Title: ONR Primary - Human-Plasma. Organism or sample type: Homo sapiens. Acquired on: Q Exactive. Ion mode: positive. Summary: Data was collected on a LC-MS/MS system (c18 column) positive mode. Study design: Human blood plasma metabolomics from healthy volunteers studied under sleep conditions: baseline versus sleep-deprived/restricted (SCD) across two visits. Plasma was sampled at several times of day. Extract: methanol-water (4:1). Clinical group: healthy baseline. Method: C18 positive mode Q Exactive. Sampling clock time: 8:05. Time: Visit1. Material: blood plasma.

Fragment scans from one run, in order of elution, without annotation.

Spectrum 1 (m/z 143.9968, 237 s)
56.9653 (7), 60.9581 (14), 79.0181 (29), 84.9598 (83), 88.0231 (20), 97.0075 (27), 102.9703 (19), 120.0235 (51), 120.9807 (8), 121.9661 (9), 122.0192 (100)

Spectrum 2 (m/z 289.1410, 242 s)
90.9765 (42), 160.0214 (9), 213.0482 (12), 220.9356 (7), 224.8969 (7), 242.9055 (11), 289.1402 (100)

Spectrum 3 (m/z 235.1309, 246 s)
52.9688 (6), 102.0551 (9), 135.1146 (5), 189.0428 (10), 235.1298 (100)

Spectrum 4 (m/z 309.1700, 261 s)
65.9595 (13), 76.9015 (14), 78.0793 (14), 99.8588 (15), 144.0917 (18), 146.1380 (17), 199.2237 (17), 236.8783 (18), 262.2169 (20), 290.2111 (27), 309.1660 (100)

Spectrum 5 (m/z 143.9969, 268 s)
56.9652 (7), 60.9581 (12), 70.0129 (7), 79.0180 (46), 84.9598 (65), 88.0232 (32), 97.0076 (21), 102.9702 (18), 120.0235 (36), 120.9808 (8), 121.9661 (16), 122.0192 (100)

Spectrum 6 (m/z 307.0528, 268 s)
52.9667 (15), 70.9482 (21), 83.0854 (22), 167.9937 (31), 288.2318 (100), 302.0693 (23), 307.0519 (31)

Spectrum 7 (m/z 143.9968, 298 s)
56.9652 (6), 60.9580 (10), 62.9294 (20), 70.0129 (7), 79.0180 (43), 84.9598 (49), 88.0231 (27), 97.0075 (11), 102.9701 (9), 103.9554 (10), 120.0237 (17), 120.9649 (6), 120.9806 (5), 121.9661 (100), 122.0192 (65)

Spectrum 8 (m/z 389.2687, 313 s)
64.8929 (5), 67.9829 (6), 97.0646 (29), 177.1278 (8), 189.8138 (7), 281.1057 (100), 299.1156 (56), 325.0340 (8), 343.1071 (15), 348.7305 (8)

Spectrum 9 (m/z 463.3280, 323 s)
141.1644 (77), 245.2268 (100), 261.0614 (68), 308.3652 (88)

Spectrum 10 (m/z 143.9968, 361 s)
56.9653 (11), 60.9581 (5), 62.9293 (11), 70.0129 (10), 79.0180 (100), 84.9597 (20), 88.0232 (75), 102.9702 (5), 103.9555 (6), 120.0235 (5), 121.9661 (62), 122.0191 (21)

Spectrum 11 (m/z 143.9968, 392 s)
56.9652 (8), 60.9581 (6), 62.9294 (22), 70.0130 (5), 79.0180 (52), 84.9599 (25), 88.0232 (34), 103.9554 (11), 120.9648 (10), 121.9661 (100), 122.0193 (14)

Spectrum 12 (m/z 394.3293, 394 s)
224.9793 (1), 301.9551 (1), 371.2081 (1), 394.3289 (100)

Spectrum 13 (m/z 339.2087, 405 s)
51.9783 (6), 57.0703 (15), 59.9089 (6), 215.9632 (8), 227.0835 (87), 283.1446 (100)

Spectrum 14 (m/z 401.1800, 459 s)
78.0796 (5), 80.9479 (6), 81.9818 (4), 311.2940 (56), 312.2971 (28), 343.2217 (100), 344.2248 (8)

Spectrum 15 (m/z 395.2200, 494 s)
116.9717 (40), 116.9845 (29), 145.0156 (25), 158.9950 (43), 170.9948 (24), 173.0106 (71), 174.9900 (88), 177.0056 (67), 181.0524 (26), 185.0107 (24), 187.0262 (24), 189.0055 (93), 191.0215 (24), 199.0261 (22), 203.0211 (28), 313.1671 (38), 331.1779 (100), 349.1877 (66)

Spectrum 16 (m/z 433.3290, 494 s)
67.0545 (4), 69.0704 (4), 81.0701 (5), 107.0853 (6), 307.1347 (8), 309.1505 (23), 311.1667 (17), 327.1614 (14), 329.1768 (100), 347.1876 (40), 365.1982 (5), 415.3570 (5), 433.3261 (75)

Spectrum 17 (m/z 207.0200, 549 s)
115.9640 (100), 116.9717 (5), 133.9745 (40), 165.1137 (11), 165.9906 (9), 184.0013 (14)

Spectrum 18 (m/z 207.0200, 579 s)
115.9640 (100), 116.9714 (5), 133.9746 (37), 156.9907 (5), 165.9911 (8), 184.0012 (13)

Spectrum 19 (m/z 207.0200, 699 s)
115.9640 (100), 116.9719 (8), 133.9744 (34), 165.9909 (5), 184.0020 (10)

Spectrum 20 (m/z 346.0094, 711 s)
70.0654 (20), 72.9373 (15), 99.0916 (4), 99.9480 (5), 112.0996 (100), 114.9351 (5), 116.9505 (4), 132.9458 (7), 174.0085 (5), 229.9982 (7), 243.0069 (6), 299.8888 (5), 302.0182 (31)

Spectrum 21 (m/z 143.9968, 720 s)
56.9653 (9), 60.9581 (8), 62.9295 (18), 70.0129 (7), 79.0181 (57), 84.9598 (69), 88.0232 (38), 97.0078 (4), 102.9703 (18), 103.9555 (9), 120.0238 (7), 120.9649 (20), 120.9807 (6), 121.9661 (100), 122.0192 (28)

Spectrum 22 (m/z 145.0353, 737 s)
62.9294 (5), 84.9598 (15), 97.0076 (11), 121.9661 (26), 122.0192 (100)
